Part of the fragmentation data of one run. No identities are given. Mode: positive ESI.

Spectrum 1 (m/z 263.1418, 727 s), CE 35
strong (>30%): 132.118
medium (5-30%): 86.153

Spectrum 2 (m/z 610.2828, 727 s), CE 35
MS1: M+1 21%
strong (>30%): 397.234 448.185
medium (5-30%): 195.075 236.122 365.256 368.213 398.331 436.125 449.186 577.257 578.317
weak (<5%): 366.308 437.190 592.259

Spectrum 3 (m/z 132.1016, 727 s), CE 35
strong (>30%): 86.121

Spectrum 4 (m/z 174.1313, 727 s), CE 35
strong (>30%): 128.123 156.085 157.176
medium (5-30%): 144.889 162.004
weak (<5%): 106.003 138.000 144.142 146.111

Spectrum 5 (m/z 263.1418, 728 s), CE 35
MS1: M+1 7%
strong (>30%): 132.129
medium (5-30%): 86.241

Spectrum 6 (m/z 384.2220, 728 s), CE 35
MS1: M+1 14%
strong (>30%): 132.149
weak (<5%): 252.636 316.091

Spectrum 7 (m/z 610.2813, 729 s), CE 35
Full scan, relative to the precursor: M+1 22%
strong (>30%): 397.250 448.231
medium (5-30%): 195.113 236.190 365.215 368.209 398.214 436.162 449.244 577.284 578.309
weak (<5%): 366.244 437.307 592.265

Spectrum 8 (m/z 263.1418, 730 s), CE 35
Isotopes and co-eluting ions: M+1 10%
strong (>30%): 132.098
medium (5-30%): 86.125

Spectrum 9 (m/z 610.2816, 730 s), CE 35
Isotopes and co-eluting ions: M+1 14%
strong (>30%): 397.224 448.241
medium (5-30%): 195.091 236.244 365.241 368.109 398.303 436.111 449.299 577.303 578.304
weak (<5%): 366.200 434.174 592.290

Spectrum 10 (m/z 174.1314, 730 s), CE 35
strong (>30%): 156.009 157.130
medium (5-30%): 112.099 114.147 118.144 130.127 143.915 146.178 163.043
weak (<5%): 76.075 84.990 102.119 147.836 159.201

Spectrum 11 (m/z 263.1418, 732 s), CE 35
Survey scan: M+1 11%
strong (>30%): 132.160
medium (5-30%): 86.168

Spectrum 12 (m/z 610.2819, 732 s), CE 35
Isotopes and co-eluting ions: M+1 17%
strong (>30%): 397.267 448.214
medium (5-30%): 195.106 236.151 365.227 368.185 398.286 436.127 449.223 577.259 578.236
weak (<5%): 366.310 437.191 592.309

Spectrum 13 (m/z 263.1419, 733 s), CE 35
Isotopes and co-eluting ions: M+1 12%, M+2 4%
strong (>30%): 132.108
medium (5-30%): 86.178

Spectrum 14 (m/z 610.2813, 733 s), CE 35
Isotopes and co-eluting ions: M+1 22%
strong (>30%): 397.271 448.166
medium (5-30%): 195.095 236.144 365.245 368.264 398.300 436.156 449.193 577.295 578.284
weak (<5%): 366.352 369.247 434.159

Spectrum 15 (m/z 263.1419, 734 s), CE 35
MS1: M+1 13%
strong (>30%): 132.132
medium (5-30%): 86.138

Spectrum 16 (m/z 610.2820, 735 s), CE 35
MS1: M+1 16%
strong (>30%): 397.269 448.188
medium (5-30%): 195.064 236.178 365.231 366.238 368.157 398.281 436.077 449.209 577.245 578.314
weak (<5%): 434.178 437.240

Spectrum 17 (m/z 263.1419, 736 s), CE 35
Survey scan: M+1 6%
strong (>30%): 132.124
medium (5-30%): 86.249

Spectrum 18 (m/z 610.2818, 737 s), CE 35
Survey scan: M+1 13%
strong (>30%): 397.283 448.177
medium (5-30%): 195.093 236.194 365.234 368.213 398.300 436.061 449.190 577.226 578.266
weak (<5%): 366.350 437.246 592.209

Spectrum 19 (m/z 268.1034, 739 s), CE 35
strong (>30%): 136.084

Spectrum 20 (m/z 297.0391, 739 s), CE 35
strong (>30%): 136.176 251.131 279.010
medium (5-30%): 109.146 166.129 197.164 243.211 254.986 261.240 277.038 280.258 281.048
weak (<5%): 114.097 160.983

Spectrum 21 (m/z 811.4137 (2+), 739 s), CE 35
strong (>30%): 680.083 736.629
medium (5-30%): 666.124 681.055 722.662 737.455 788.147 793.617 801.772 1065.439 1066.502 1164.551 1165.574 1222.546

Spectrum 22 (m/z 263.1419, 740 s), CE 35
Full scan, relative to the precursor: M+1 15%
strong (>30%): 132.111
medium (5-30%): 217.113
weak (<5%): 216.223 244.960

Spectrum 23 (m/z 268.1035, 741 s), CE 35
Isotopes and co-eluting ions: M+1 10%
strong (>30%): 136.100

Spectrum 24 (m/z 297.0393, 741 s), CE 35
strong (>30%): 278.921
medium (5-30%): 227.141 250.251 251.142 252.991 254.866 280.143 281.120
weak (<5%): 166.068 168.037 181.148 233.045 255.991 261.204

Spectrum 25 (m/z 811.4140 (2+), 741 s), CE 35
strong (>30%): 680.495 736.627
medium (5-30%): 666.147 679.790 722.746 737.475 787.860 788.536 793.230 1065.515 1164.620 1165.673 1221.625 1222.593

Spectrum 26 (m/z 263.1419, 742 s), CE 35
strong (>30%): 132.092 217.122
medium (5-30%): 245.092
weak (<5%): 162.939 172.916 183.129 216.022 218.189 222.050 243.120 246.037 247.179

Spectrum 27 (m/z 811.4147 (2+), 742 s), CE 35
strong (>30%): 679.758 680.474 736.358 736.991 788.160
medium (5-30%): 666.052 722.618 793.413 801.741 1065.488 1164.541 1165.515 1221.614 1222.550

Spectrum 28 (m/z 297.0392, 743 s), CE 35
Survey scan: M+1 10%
strong (>30%): 279.058 281.130
medium (5-30%): 136.182 224.925 240.233 247.152 251.226 253.145 255.844 261.185 262.330 278.088 279.988
weak (<5%): 281.873

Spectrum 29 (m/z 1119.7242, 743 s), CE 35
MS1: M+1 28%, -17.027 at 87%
strong (>30%): 744.115 749.338 835.107

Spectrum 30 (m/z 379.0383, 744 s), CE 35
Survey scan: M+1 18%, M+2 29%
strong (>30%): 309.962 310.950
weak (<5%): 260.996

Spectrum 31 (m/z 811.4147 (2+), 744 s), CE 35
strong (>30%): 680.105 736.671
medium (5-30%): 666.148 680.937 722.770 737.465 788.259 789.000 794.051 1066.461 1164.501 1165.552
weak (<5%): 1221.691 1222.599

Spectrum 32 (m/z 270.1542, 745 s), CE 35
strong (>30%): 252.970
medium (5-30%): 241.953
weak (<5%): 102.085 136.163 137.094 138.172 155.107 158.155 204.087 228.977 251.149

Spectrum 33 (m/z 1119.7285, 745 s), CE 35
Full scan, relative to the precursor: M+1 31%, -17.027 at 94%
strong (>30%): 321.200 723.377 910.420 1006.749 1087.085

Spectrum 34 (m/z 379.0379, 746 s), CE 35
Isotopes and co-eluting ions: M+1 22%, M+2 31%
strong (>30%): 310.000 310.982
weak (<5%): 261.112

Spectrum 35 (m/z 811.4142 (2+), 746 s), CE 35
strong (>30%): 680.112 736.393 737.007
medium (5-30%): 666.101 681.031 722.635 788.245 788.980 793.752 801.919 1065.497 1066.497 1164.535 1165.542

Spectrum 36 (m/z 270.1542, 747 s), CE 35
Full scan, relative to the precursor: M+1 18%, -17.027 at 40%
strong (>30%): 252.938

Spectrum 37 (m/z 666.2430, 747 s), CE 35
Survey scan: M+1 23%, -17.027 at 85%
strong (>30%): 648.684
medium (5-30%): 306.952 309.308 339.045 379.192 444.408 458.934 486.161 487.208 505.462 607.311 608.557 630.904
weak (<5%): 647.117

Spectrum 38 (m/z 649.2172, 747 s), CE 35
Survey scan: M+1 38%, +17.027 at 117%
strong (>30%): 325.324 549.238 560.096 631.136
medium (5-30%): 248.190 284.907 305.163 420.166 445.034 487.576 518.950 537.993 622.512 631.938

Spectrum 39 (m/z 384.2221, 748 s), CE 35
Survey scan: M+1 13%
strong (>30%): 132.140
weak (<5%): 252.542 253.143

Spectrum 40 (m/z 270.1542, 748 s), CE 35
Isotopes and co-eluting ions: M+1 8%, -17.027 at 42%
strong (>30%): 252.889

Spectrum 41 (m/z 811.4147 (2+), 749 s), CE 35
strong (>30%): 680.119 736.319 737.024
medium (5-30%): 666.126 680.972 722.368 723.019 788.128 793.543 801.717 1065.460 1164.584 1165.563 1222.604

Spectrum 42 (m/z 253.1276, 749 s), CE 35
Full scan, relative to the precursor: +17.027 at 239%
strong (>30%): 145.058 163.012
medium (5-30%): 91.017 127.069 157.042 169.008 199.121 208.066 216.990 234.947
weak (<5%): 97.084 197.105 235.979 244.789

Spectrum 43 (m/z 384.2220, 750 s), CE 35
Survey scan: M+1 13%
strong (>30%): 132.114
weak (<5%): 252.880

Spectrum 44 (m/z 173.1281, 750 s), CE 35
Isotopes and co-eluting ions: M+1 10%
strong (>30%): 132.163 156.129
medium (5-30%): 155.147
weak (<5%): 110.070 117.064 149.894 153.183 161.956 164.068

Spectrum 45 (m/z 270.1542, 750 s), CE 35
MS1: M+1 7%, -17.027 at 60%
strong (>30%): 252.929

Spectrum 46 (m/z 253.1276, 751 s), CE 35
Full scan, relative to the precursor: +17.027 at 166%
strong (>30%): 145.006 163.002
medium (5-30%): 90.953 127.140 169.005 199.054 216.914 234.973
weak (<5%): 97.120 132.967 157.032 160.970 207.186 208.085

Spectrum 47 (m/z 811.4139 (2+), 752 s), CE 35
strong (>30%): 680.147 736.297 736.963
medium (5-30%): 665.870 666.541 680.982 722.704 728.119 788.335 793.151 1065.405 1164.496 1165.526 1222.614

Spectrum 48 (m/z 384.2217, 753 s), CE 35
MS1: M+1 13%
strong (>30%): 132.100
weak (<5%): 252.947

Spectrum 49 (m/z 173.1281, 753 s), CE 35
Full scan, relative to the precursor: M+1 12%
strong (>30%): 132.108 156.071
medium (5-30%): 145.186 155.101
weak (<5%): 77.019 114.991 116.927 127.168 146.161 150.031 163.818

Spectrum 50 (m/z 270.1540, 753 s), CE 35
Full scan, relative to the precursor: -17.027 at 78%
strong (>30%): 252.942

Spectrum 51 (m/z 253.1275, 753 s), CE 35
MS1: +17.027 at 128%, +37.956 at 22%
strong (>30%): 145.127 162.937
medium (5-30%): 90.885 127.102 157.093 198.972 216.908 234.968
weak (<5%): 97.088 109.010 150.972 168.953 207.231 208.197

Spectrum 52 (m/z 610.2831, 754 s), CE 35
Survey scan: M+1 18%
strong (>30%): 397.238 448.204
medium (5-30%): 195.148 236.279 365.207 368.205 398.231 436.202 449.223 577.313 578.322
weak (<5%): 366.217 434.226 437.196

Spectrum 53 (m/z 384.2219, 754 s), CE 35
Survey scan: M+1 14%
strong (>30%): 132.078
weak (<5%): 253.072

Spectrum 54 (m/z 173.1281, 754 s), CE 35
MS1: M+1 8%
strong (>30%): 132.000 156.203
medium (5-30%): 155.151
weak (<5%): 95.128 109.074 115.143 141.162 150.041

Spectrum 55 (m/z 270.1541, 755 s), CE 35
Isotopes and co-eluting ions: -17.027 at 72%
strong (>30%): 252.926

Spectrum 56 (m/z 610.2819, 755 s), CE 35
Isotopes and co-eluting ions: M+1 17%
strong (>30%): 397.280 448.197
medium (5-30%): 195.166 236.157 365.280 368.200 398.286 436.139 449.229 577.272 578.361
weak (<5%): 366.207 437.227 592.319

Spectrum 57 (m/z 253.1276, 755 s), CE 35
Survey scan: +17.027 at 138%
strong (>30%): 145.075 163.118 217.044
medium (5-30%): 90.976 127.081 135.983 157.178 169.032 197.198 199.010 208.062 235.146
weak (<5%): 212.006 236.021

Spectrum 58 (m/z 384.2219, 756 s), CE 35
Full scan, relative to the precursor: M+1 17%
strong (>30%): 132.126
weak (<5%): 253.007

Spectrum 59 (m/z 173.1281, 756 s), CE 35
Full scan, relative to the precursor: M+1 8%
strong (>30%): 131.967 156.178
medium (5-30%): 155.086
weak (<5%): 99.137 126.973 149.957 152.047

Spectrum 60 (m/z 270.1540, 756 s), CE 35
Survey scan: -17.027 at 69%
strong (>30%): 252.944
weak (<5%): 251.759

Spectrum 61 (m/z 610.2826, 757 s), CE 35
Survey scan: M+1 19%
strong (>30%): 397.243 398.263 448.234
medium (5-30%): 195.069 236.150 365.261 368.206 436.146 437.252 449.172 577.248 578.349
weak (<5%): 366.338 369.280

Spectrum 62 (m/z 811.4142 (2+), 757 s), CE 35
strong (>30%): 680.519 736.602
medium (5-30%): 666.158 679.847 722.594 737.506 788.473 793.147 793.986 1065.464 1066.476 1164.459 1165.528 1222.506

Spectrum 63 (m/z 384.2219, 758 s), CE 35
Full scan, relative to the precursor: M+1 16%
strong (>30%): 132.112
weak (<5%): 252.990

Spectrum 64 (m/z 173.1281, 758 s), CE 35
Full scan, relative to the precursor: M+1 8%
strong (>30%): 132.030 156.165
medium (5-30%): 130.996 145.102 155.089
weak (<5%): 117.156 126.997

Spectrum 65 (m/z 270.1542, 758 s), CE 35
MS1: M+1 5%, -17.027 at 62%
strong (>30%): 252.930

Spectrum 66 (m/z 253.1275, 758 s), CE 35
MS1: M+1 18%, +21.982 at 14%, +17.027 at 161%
strong (>30%): 144.986 163.014
medium (5-30%): 85.058 91.011 127.069 157.101 197.180 199.078 217.062 235.078
weak (<5%): 109.010 137.162 169.030 208.066

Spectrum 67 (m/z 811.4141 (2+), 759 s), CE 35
strong (>30%): 680.224 736.378 737.031
medium (5-30%): 666.383 680.955 722.728 788.238 788.915 793.978 1066.526 1164.571 1165.501 1166.441 1222.487

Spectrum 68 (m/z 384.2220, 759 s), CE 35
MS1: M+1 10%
strong (>30%): 132.075
weak (<5%): 253.050

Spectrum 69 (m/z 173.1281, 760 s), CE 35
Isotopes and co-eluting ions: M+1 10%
strong (>30%): 132.010 156.097
weak (<5%): 117.122 127.124 143.082 150.073 153.031

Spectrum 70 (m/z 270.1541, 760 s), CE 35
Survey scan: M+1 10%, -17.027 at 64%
strong (>30%): 252.974

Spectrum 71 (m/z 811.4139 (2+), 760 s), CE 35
strong (>30%): 680.165 736.657 737.369
medium (5-30%): 665.823 666.429 680.994 722.757 788.542 793.924 1065.500 1164.488 1165.524 1166.561
weak (<5%): 1222.543

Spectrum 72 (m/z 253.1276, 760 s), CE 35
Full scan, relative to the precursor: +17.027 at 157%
strong (>30%): 145.112 162.898
medium (5-30%): 90.984 127.126 157.169 168.967 197.150 199.251 207.092 208.167 216.993 235.085
weak (<5%): 212.118 225.232

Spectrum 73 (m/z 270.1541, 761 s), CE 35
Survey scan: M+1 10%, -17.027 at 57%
strong (>30%): 253.008

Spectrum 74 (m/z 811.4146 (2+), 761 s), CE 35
strong (>30%): 680.092 736.601
medium (5-30%): 666.060 680.995 722.618 737.472 788.127 788.905 793.203 1065.500 1164.594 1165.550 1221.526
weak (<5%): 1222.529

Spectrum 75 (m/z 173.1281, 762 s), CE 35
strong (>30%): 132.131 156.089
medium (5-30%): 155.098
weak (<5%): 115.038 117.129 131.131 137.152 149.996 164.065

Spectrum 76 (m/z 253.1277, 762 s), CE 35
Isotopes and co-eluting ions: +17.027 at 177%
strong (>30%): 145.157 162.901
medium (5-30%): 90.932 127.062 151.111 169.012 197.094 198.858 212.143 225.140 235.107 244.099
weak (<5%): 209.112 221.222

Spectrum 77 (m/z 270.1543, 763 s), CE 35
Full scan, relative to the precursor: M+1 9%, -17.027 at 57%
strong (>30%): 252.940
medium (5-30%): 252.336
weak (<5%): 155.146

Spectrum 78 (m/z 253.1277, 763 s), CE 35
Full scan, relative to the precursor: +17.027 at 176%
strong (>30%): 145.025 163.036
medium (5-30%): 85.069 91.025 127.124 157.142 169.066 199.091 216.918 235.202
weak (<5%): 132.983 197.250 207.115 208.198

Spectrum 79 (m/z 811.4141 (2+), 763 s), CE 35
strong (>30%): 736.597
medium (5-30%): 666.592 679.840 680.475 722.658 727.715 737.541 787.843 788.605 794.029 1065.443 1164.475 1165.554 1221.563

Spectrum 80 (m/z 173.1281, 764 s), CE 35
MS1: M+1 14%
strong (>30%): 132.050 156.088
medium (5-30%): 155.049
weak (<5%): 99.917 115.107 126.900 130.152 143.031 145.158 150.110

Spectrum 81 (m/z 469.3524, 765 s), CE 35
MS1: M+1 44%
strong (>30%): 306.930 374.213 378.963 451.216
medium (5-30%): 254.989 277.151 288.809 304.870 325.278 337.147 340.031 422.785 428.011 452.142

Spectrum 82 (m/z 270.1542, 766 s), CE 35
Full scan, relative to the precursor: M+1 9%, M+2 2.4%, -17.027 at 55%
strong (>30%): 253.000

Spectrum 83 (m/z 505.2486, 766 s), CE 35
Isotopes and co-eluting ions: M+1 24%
strong (>30%): 252.940
medium (5-30%): 162.936 252.284 414.405 415.046
weak (<5%): 216.755 304.924 307.279 342.987 486.696

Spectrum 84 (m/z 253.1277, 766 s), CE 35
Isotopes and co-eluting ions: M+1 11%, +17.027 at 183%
strong (>30%): 145.087 162.966
medium (5-30%): 90.971 127.064 157.133 169.042 199.053 217.029 234.937
weak (<5%): 132.927 207.106

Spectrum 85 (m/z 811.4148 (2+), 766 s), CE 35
strong (>30%): 680.173 736.808
medium (5-30%): 666.133 680.965 723.069 788.254 793.590 1164.589 1165.547 1222.557
weak (<5%): 727.700 789.014 1065.557 1066.511

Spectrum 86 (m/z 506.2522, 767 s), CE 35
strong (>30%): 253.044 253.846 415.744 487.318 488.461 496.534
medium (5-30%): 162.971 313.211 315.184 358.852 373.275 374.915 481.261 491.027

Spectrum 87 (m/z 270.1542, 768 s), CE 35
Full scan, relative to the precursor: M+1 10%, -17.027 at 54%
strong (>30%): 252.958

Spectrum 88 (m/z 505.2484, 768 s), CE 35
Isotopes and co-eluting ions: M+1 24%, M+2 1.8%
strong (>30%): 252.946
medium (5-30%): 163.034 414.775
weak (<5%): 145.006 199.092 216.847 325.008 339.316 415.479

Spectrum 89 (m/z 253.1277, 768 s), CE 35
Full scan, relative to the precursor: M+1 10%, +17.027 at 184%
strong (>30%): 145.065 163.028
medium (5-30%): 90.970 127.121 157.100 169.148 198.977 217.040 235.045
weak (<5%): 97.051 109.106

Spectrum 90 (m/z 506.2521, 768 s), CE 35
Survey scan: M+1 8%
strong (>30%): 253.116 359.157 488.197
medium (5-30%): 254.027 291.062 315.145 316.191 363.218 377.247 389.055 401.137 416.176 482.577 490.921

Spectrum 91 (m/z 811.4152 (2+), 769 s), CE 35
strong (>30%): 680.093 736.577
medium (5-30%): 666.092 680.953 722.667 737.424 788.476 793.148 793.992 801.670 1065.450 1164.518 1165.582 1221.590

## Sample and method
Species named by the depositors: Brassica oleracea var. capitata
Instrument: LTQ-FT (Thermo Fisher Scientific)
Run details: tissue: leaf; organism: Brassica oleracea var. capitata; cultivar: Hatukoi
Data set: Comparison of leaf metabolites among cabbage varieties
